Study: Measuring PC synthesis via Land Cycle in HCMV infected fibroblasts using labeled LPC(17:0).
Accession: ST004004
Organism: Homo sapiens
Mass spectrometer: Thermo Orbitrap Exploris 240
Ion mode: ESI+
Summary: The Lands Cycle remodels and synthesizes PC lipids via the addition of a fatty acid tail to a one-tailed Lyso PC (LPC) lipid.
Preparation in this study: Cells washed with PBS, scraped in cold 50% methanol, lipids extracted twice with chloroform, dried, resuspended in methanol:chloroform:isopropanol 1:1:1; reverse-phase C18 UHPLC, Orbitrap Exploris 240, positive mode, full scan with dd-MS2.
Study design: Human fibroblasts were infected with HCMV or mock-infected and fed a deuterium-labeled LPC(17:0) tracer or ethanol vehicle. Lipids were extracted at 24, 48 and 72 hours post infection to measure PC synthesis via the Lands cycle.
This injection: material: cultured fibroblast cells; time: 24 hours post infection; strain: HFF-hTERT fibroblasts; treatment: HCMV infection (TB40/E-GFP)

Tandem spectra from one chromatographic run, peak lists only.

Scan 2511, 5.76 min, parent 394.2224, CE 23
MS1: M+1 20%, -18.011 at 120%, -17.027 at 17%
(50.8381,81%) (53.6465,92%) (59.5003,94%) (70.5619,84%) (75.1594,100%) (86.2532,93%) (111.7966,83%) (118.5819,85%) (119.5938,77%) (124.4550,98%) (130.5423,84%) (167.4775,90%) (331.9810,89%)

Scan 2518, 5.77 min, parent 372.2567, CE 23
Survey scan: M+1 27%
(116.1070,100%) (275.7644,72%)

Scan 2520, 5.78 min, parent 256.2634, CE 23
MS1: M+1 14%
(256.2630,100%)

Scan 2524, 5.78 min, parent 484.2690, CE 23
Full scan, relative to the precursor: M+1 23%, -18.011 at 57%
(54.9727,7%) (57.9820,7%) (146.9278,8%) (220.7430,7%) (284.1027,7%) (284.3301,7%) (366.9929,7%) (484.2744,100%)

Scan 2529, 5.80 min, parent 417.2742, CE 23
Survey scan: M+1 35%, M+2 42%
(228.9632,100%) (309.0330,46%) (320.2915,45%) (417.2795,54%)

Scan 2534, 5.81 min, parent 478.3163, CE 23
(63.8843,55%) (79.0847,60%) (98.8621,67%) (228.9632,100%) (295.9767,54%)

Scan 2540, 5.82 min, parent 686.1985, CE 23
(73.0469,10%) (134.0981,7%) (169.2129,7%) (184.0735,15%) (221.0845,11%) (222.1301,6%) (225.0426,8%) (341.0176,9%) (343.0161,12%) (355.0697,43%) (356.0701,18%) (357.0670,37%) (359.0279,16%) (360.0295,9%) (361.0251,29%) (392.9435,6%) (429.0879,38%) (430.0880,33%) (431.0863,100%) (448.9526,6%) (654.3505,6%) (686.2023,14%)

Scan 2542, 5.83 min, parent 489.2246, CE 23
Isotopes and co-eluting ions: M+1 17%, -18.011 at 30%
(57.0623,2%) (66.0386,2%) (72.8833,2%) (76.0272,2%) (100.1172,2%) (144.9008,2%) (202.0892,3%) (377.1883,5%) (433.2512,7%) (471.4043,2%) (489.2256,100%)

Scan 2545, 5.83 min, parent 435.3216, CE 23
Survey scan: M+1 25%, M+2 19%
(56.0760,44%) (61.9628,52%) (104.9517,48%) (136.0017,51%) (136.1408,63%) (158.8757,41%) (202.0658,100%) (228.9605,66%) (228.9728,76%) (245.0133,48%) (351.7716,48%) (380.3294,45%)

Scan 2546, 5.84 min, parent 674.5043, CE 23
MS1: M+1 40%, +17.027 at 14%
(89.0598,99%) (133.0858,100%) (184.0737,52%) (228.9623,43%) (281.0464,37%) (561.5486,38%) (657.4815,53%)

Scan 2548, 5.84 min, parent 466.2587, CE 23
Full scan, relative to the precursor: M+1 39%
(68.6195,95%) (83.6894,95%) (124.7996,73%) (145.7304,83%) (147.5938,100%) (448.4125,98%)

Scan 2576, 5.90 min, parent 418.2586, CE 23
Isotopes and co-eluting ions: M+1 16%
(55.9335,100%) (59.9678,92%) (77.9991,88%) (128.0013,78%) (165.1739,79%) (182.1688,84%) (182.8536,97%) (368.4543,84%) (369.1520,81%)

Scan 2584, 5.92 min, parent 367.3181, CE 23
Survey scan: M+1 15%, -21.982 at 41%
(367.3179,100%)

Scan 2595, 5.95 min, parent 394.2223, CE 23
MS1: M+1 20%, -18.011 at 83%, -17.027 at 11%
(77.9300,63%) (103.0444,62%) (207.7775,70%) (228.9638,100%)

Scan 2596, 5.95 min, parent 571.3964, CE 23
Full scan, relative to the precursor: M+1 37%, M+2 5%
(65.9211,1%) (173.1910,1%) (178.2048,1%) (571.3961,100%)

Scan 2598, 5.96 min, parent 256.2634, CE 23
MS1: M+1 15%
(256.2631,100%)

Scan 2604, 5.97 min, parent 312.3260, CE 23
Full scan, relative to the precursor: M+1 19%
(312.3257,100%)

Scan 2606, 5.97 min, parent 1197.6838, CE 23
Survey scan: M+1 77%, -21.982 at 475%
(228.9670,1%) (336.0662,15%) (884.6045,13%) (885.6112,2%) (906.5765,1%) (1179.6700,21%) (1180.6746,2%) (1197.6812,100%)

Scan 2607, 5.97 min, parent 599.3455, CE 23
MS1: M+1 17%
(138.0088,7%) (152.0751,7%) (165.9300,8%) (211.0583,12%) (226.0685,9%) (228.9682,12%) (264.2686,13%) (314.0845,94%) (488.7530,8%) (590.3366,12%) (590.8428,18%) (599.3449,100%)

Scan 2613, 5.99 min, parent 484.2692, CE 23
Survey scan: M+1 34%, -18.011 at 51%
(89.0599,8%) (96.9104,7%) (203.8295,8%) (216.1822,8%) (247.2726,10%) (277.3104,7%) (363.2372,8%) (399.1815,11%) (433.0399,8%) (452.9359,9%) (467.3578,15%) (484.2752,100%)

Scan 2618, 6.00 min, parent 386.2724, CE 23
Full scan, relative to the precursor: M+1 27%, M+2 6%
(187.8035,15%) (228.9628,50%) (386.2772,100%)

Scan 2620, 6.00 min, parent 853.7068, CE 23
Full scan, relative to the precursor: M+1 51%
(117.0909,100%) (128.9326,18%) (158.1949,14%) (175.1326,79%) (184.0734,40%) (186.0418,18%) (233.1748,39%) (280.6920,18%) (286.1124,15%) (371.3109,14%) (456.3773,18%) (517.6541,15%) (541.3956,34%)

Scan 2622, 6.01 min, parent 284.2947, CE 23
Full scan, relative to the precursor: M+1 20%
(284.2945,100%)

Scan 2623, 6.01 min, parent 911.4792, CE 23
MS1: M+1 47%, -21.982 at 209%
(117.0910,3%) (130.9470,1%) (175.1326,1%) (228.9607,1%) (228.9729,1%) (269.1936,1%) (509.2021,3%) (527.2133,1%) (723.3714,1%) (748.5418,1%) (771.3253,1%) (911.4788,100%)

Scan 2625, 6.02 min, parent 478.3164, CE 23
(170.0853,52%) (202.0659,100%) (225.9556,53%) (228.9700,72%) (250.2295,48%)

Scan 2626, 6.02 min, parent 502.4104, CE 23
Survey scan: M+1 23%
(53.9047,34%) (103.8858,31%) (281.0507,70%) (299.0618,83%) (310.9279,31%) (415.0359,100%)

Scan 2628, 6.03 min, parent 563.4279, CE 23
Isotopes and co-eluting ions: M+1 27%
(563.4271,100%)

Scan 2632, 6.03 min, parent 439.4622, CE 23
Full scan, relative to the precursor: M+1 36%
(68.0308,100%) (70.9567,100%) (180.0191,99%) (180.8358,92%) (224.8599,98%)

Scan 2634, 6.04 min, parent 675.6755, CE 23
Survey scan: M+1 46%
(74.0016,19%) (89.0602,20%) (158.9261,19%) (183.2270,19%) (184.0733,56%) (193.9354,18%) (293.1814,18%) (338.3410,100%) (399.4906,17%) (463.1605,22%)

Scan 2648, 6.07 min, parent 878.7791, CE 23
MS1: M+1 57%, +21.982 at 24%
(184.0737,59%) (228.9643,40%) (303.0905,21%) (338.3414,100%) (369.3003,42%) (397.3325,64%) (527.6177,22%) (617.6011,21%) (634.1797,19%) (659.3958,23%)

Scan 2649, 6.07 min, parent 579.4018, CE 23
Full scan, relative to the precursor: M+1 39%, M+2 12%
(92.8619,30%) (368.1023,33%) (526.9717,28%) (533.9250,30%) (579.4058,100%)

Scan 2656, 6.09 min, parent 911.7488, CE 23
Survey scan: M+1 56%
(117.0912,62%) (175.1330,76%) (202.0893,38%) (233.1753,39%) (301.0174,23%) (509.2022,100%) (636.6018,23%) (906.6264,23%)

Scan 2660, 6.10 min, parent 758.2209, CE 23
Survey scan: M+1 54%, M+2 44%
(149.0452,14%) (167.0557,11%) (184.0734,66%) (184.9034,4%) (221.0843,21%) (225.0435,9%) (239.0957,14%) (281.0509,45%) (295.1035,7%) (299.0615,100%) (341.0188,14%) (355.0693,42%) (359.0285,29%) (415.0362,39%) (416.0387,5%) (429.0883,59%) (475.0006,4%) (503.1073,55%) (532.6221,4%) (549.6823,5%) (563.0717,5%) (758.2188,6%)

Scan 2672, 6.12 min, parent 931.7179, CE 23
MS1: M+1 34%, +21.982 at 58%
(133.0861,49%) (138.8743,16%) (177.1121,24%) (228.9606,40%) (234.8229,16%) (277.2167,41%) (431.0544,17%) (503.9540,17%) (563.4249,18%) (647.4347,100%)

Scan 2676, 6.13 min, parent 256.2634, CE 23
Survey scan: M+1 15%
(256.2632,100%)

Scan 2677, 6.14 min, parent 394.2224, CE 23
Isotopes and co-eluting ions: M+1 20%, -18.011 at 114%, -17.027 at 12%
(50.0022,55%) (60.9179,49%) (62.9477,44%) (130.0788,49%) (154.8527,43%) (190.0901,49%) (196.8036,49%) (202.0894,100%) (228.9688,84%) (249.9209,51%) (384.9634,50%)

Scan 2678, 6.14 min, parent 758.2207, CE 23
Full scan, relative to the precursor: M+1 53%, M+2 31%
(149.0452,16%) (167.0555,7%) (184.0732,100%) (202.0893,9%) (221.0846,10%) (225.0426,10%) (228.9694,13%) (239.0956,8%) (281.0509,29%) (282.0513,16%) (299.0614,56%) (300.0632,38%) (355.0699,21%) (356.0716,16%) (359.0298,18%) (360.0303,8%) (415.0368,21%) (416.0373,21%) (429.0896,16%) (430.0892,27%) (503.1088,22%) (504.1114,31%)

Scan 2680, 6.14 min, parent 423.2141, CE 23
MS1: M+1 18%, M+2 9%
(53.9342,1%) (325.6506,1%) (423.2138,100%)

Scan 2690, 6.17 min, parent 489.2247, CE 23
(228.9699,3%) (377.1874,56%) (433.2497,55%) (489.2250,100%)

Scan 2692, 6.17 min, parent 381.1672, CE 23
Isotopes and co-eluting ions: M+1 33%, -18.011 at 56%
(56.9091,1%) (128.0005,2%) (135.0649,1%) (174.1356,2%) (297.7264,2%) (313.7141,1%) (318.1209,1%) (348.7130,2%) (356.3953,2%) (381.1673,100%)

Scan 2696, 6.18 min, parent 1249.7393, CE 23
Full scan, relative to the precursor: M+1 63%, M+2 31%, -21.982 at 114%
(884.6001,1%) (1249.7383,100%)

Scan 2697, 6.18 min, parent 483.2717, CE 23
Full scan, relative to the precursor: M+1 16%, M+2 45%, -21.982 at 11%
(66.9560,66%) (88.9338,83%) (89.0598,73%) (133.0861,100%) (147.9272,64%) (228.9725,72%) (237.2639,72%) (360.2542,78%) (389.2830,66%) (392.2989,66%) (451.1758,61%) (468.9858,66%)

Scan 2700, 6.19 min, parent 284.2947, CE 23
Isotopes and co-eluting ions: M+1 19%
(284.2945,100%)

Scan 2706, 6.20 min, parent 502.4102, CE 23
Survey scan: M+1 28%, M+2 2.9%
(108.8549,24%) (167.0557,24%) (202.0893,43%) (228.9647,56%) (251.0908,25%) (259.8431,29%) (299.0620,100%) (322.2891,29%) (349.1250,31%) (366.9179,30%) (415.0370,48%)

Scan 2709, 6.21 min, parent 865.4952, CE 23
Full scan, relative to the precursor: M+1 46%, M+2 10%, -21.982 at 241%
(228.9637,1%) (463.2187,1%) (509.2019,1%) (865.4946,100%)

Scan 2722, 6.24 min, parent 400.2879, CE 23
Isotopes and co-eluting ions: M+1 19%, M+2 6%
(57.0699,79%) (92.0364,70%) (106.9018,61%) (117.0385,63%) (117.1328,66%) (134.1180,74%) (197.8041,72%) (228.9594,100%) (241.9823,66%) (242.2153,68%) (257.9698,73%)

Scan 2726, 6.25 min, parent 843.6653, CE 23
(339.2893,7%) (385.2733,4%) (407.2550,11%) (459.2478,39%) (505.2319,100%) (506.2351,8%) (559.3830,6%)

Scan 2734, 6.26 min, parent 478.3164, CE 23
(53.1681,85%) (56.4805,79%) (85.1613,89%) (103.7365,79%) (105.0274,79%) (121.6722,76%) (125.6644,100%) (140.7448,77%) (143.5440,97%) (156.5769,77%) (294.6086,80%) (296.4385,78%) (336.2079,84%) (450.2559,74%)

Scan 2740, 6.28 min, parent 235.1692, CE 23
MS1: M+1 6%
(135.0807,2%) (235.1691,100%)

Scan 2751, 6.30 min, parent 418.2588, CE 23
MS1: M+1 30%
(96.8582,65%) (132.0532,49%) (132.9163,65%) (165.1994,49%) (228.9582,73%) (228.9704,100%) (269.2025,58%) (275.7900,65%)

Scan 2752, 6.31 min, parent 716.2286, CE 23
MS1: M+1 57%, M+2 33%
(184.0738,100%) (202.0893,54%) (228.9624,27%) (318.6575,36%) (521.9889,27%) (635.6290,33%)

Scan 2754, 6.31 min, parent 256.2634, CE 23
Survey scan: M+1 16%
(256.2632,100%)

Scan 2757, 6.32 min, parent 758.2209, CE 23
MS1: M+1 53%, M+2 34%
(80.9480,7%) (88.9784,7%) (149.0451,20%) (167.0558,8%) (184.0732,42%) (190.8979,6%) (195.9830,6%) (196.0889,5%) (202.0893,10%) (221.0839,22%) (225.0431,9%) (228.9652,14%) (236.2257,6%) (239.0955,21%) (281.0508,40%) (299.0617,100%) (341.0185,19%) (355.0691,46%) (359.0275,38%) (415.0361,51%) (429.0883,57%) (503.1070,59%)

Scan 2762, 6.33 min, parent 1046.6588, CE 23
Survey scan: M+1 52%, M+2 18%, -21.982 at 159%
(884.6008,1%) (1046.6576,100%)

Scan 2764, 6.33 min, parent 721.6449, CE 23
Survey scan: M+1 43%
(80.9836,1%) (125.0433,1%) (128.0401,1%) (184.0732,14%) (202.0659,1%) (261.9236,1%) (380.3155,2%) (703.5659,1%) (721.6437,100%)

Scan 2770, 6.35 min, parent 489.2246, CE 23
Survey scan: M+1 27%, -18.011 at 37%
(56.9296,1%) (79.9198,1%) (86.0129,1%) (90.0598,1%) (113.8618,1%) (130.8652,1%) (143.1296,1%) (228.9638,2%) (306.9265,2%) (377.1878,8%) (400.9866,2%) (433.2495,12%) (489.2248,100%)

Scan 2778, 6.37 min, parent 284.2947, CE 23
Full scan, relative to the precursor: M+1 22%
(284.2946,100%)

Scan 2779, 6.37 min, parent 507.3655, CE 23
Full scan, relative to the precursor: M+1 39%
(55.0462,1%) (70.9302,1%) (137.8593,1%) (202.0896,2%) (228.9713,1%) (302.1243,1%) (341.2683,1%) (363.9226,1%) (381.3201,1%) (450.3959,1%) (507.3652,100%)

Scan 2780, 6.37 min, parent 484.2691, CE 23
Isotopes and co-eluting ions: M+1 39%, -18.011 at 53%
(73.0685,6%) (124.0844,6%) (129.9138,8%) (133.0862,8%) (228.9627,24%) (484.2750,100%)

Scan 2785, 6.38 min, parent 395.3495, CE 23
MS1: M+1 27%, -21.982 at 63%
(62.0469,1%) (198.0045,2%) (203.2105,1%) (220.8005,1%) (228.9673,3%) (231.2941,1%) (257.3065,2%) (354.7279,2%) (395.3493,100%)
